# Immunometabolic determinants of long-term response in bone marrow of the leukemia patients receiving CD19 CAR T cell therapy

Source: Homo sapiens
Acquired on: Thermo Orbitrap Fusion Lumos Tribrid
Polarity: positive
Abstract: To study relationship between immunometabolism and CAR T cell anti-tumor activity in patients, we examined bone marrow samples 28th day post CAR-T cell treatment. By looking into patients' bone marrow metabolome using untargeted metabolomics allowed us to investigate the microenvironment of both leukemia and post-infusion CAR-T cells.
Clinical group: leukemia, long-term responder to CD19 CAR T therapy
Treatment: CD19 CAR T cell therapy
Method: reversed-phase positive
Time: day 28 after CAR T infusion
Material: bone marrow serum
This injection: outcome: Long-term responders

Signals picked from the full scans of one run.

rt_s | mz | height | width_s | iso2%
287 | 145.049 | 7.3e5 | 6 | -
287 | 130.008 | 7.8e5 | 24 | -
287 | 128.019 | 6.3e5 | 4 | -
291 | 145.049 | 8.1e5 | 2 | -
291 | 130.008 | 7.6e5 | 4 | -
291 | 128.019 | 6.4e5 | 3 | -
291 | 110.009 | 5.7e5 | 57 | -
292 | 121.084 | 8.5e5 | 19 | -
293 | 125.986 | 1.6e6 | 7 | -
294 | 224.899 | 7.2e5 | 155 | -
295 | 145.049 | 7.0e5 | 5 | -
295 | 151.096 | 7.2e5 | 9 | -
296 | 125.986 | 1.7e6 | 2 | -
299 | 125.986 | 1.5e6 | 2 | -
299 | 145.050 | 6.1e5 | 6 | -
302 | 141.978 | 4.6e6 | 232 | -
302 | 137.987 | 3.2e6 | 86 | -
302 | 138.986 | 2.9e6 | 65 | -
302 | 140.982 | 2.5e6 | 18 | -
302 | 123.080 | 1.0e6 | 9 | -
302 | 130.008 | 8.7e5 | 11 | -
302 | 130.966 | 8.5e5 | 113 | -
302 | 186.956 | 1.6e6 | 335 | -
302 | 125.986 | 1.5e6 | 4 | -
302 | 181.993 | 9.2e5 | 255 | -
302 | 139.987 | 6.6e5 | 35 | -
305 | 167.977 | 4.4e6 | 272 | -
305 | 141.959 | 2.7e6 | 18 | -
305 | 140.982 | 2.5e6 | 7 | -
305 | 217.960 | 1.4e6 | 95 | -
305 | 130.966 | 7.6e5 | 13 | -
305 | 149.023 | 6.2e5 | 33 | -
305 | 125.986 | 1.5e6 | 10 | -
305 | 194.118 | 1.4e6 | 13 | -
306 | 532.858 | 5.3e6 | 3 | -
306 | 532.657 | 4.1e6 | 2 | -
306 | 533.058 | 3.7e6 | 3 | -
306 | 533.259 | 1.7e6 | 3 | -
306 | 665.820 | 1.2e6 | 2 | -
306 | 533.459 | 9.9e5 | 2 | -
306 | 665.569 | 7.3e5 | 2 | -
307 | 130.008 | 9.2e5 | 7 | -
309 | 154.969 | 5.7e5 | 9 | -
309 | 151.061 | 7.5e5 | 3 | -
310 | 113.964 | 2.1e6 | 64 | -
311 | 459.803 | 4.3e6 | 2 | -
311 | 459.603 | 3.6e6 | 2 | -
311 | 574.252 | 2.5e6 | 2 | -
311 | 460.204 | 1.5e6 | 2 | -
311 | 295.129 | 6.8e5 | 3 | -
311 | 460.004 | 2.8e6 | 2 | -
311 | 574.502 | 2.2e6 | 2 | -
311 | 460.405 | 6.2e5 | 3 | -
312 | 328.139 | 8.0e5 | 8 | -
313 | 573.474 | 5.1e6 | 3 | -
313 | 573.874 | 1.3e6 | 2 | -
313 | 716.340 | 1.2e6 | 2 | -
313 | 329.143 | 9.5e5 | 9 | -
313 | 311.132 | 6.4e5 | 7 | -
313 | 477.896 | 4.6e6 | 3 | -
313 | 573.073 | 3.5e6 | 2 | -
313 | 477.728 | 3.2e6 | 2 | -
313 | 573.674 | 2.1e6 | 2 | -
313 | 162.998 | 1.9e6 | 13 | -
313 | 122.096 | 1.1e6 | 7 | -
313 | 409.769 | 8.7e5 | 2 | -
313 | 716.089 | 8.6e5 | 2 | -
313 | 409.912 | 6.2e5 | 2 | -
313 | 310.129 | 6.0e5 | 8 | -
315 | 211.108 | 6.5e5 | 2 | -
316 | 140.982 | 2.2e6 | 6 | -
317 | 307.080 | 5.7e5 | 3 | -
317 | 151.096 | 8.3e5 | 18 | -
318 | 311.124 | 1.1e6 | 3 | -
319 | 252.637 | 5.8e5 | 2 | -
320 | 130.008 | 9.0e5 | 9 | -
321 | 130.966 | 7.8e5 | 9 | -
322 | 302.197 | 6.2e5 | 3 | -
323 | 162.998 | 2.5e6 | 9 | -
323 | 541.095 | 1.2e6 | 2 | -
323 | 126.136 | 1.1e6 | 20 | -
323 | 151.096 | 8.4e5 | 8 | -
323 | 173.078 | 7.3e5 | 85 | -
323 | 649.112 | 7.0e5 | 2 | -
323 | 139.987 | 6.5e5 | 22 | -
323 | 540.760 | 6.2e5 | 2 | -
323 | 648.912 | 6.1e5 | 2 | -
323 | 540.927 | 1.1e6 | 2 | -
324 | 535.442 | 2.9e6 | 2 | -
324 | 535.241 | 2.1e6 | 2 | -
324 | 535.642 | 2.0e6 | 2 | -
324 | 446.369 | 1.5e6 | 2 | -
324 | 535.842 | 9.8e5 | 2 | -
324 | 446.202 | 9.6e5 | 2 | -
324 | 536.043 | 6.1e5 | 2 | -
325 | 146.118 | 6.9e5 | 3 | -
326 | 140.982 | 2.0e6 | 4 | -
326 | 247.129 | 1.6e6 | 3 | -
326 | 290.160 | 8.4e5 | 3 | -
326 | 170.118 | 6.3e5 | 3 | -
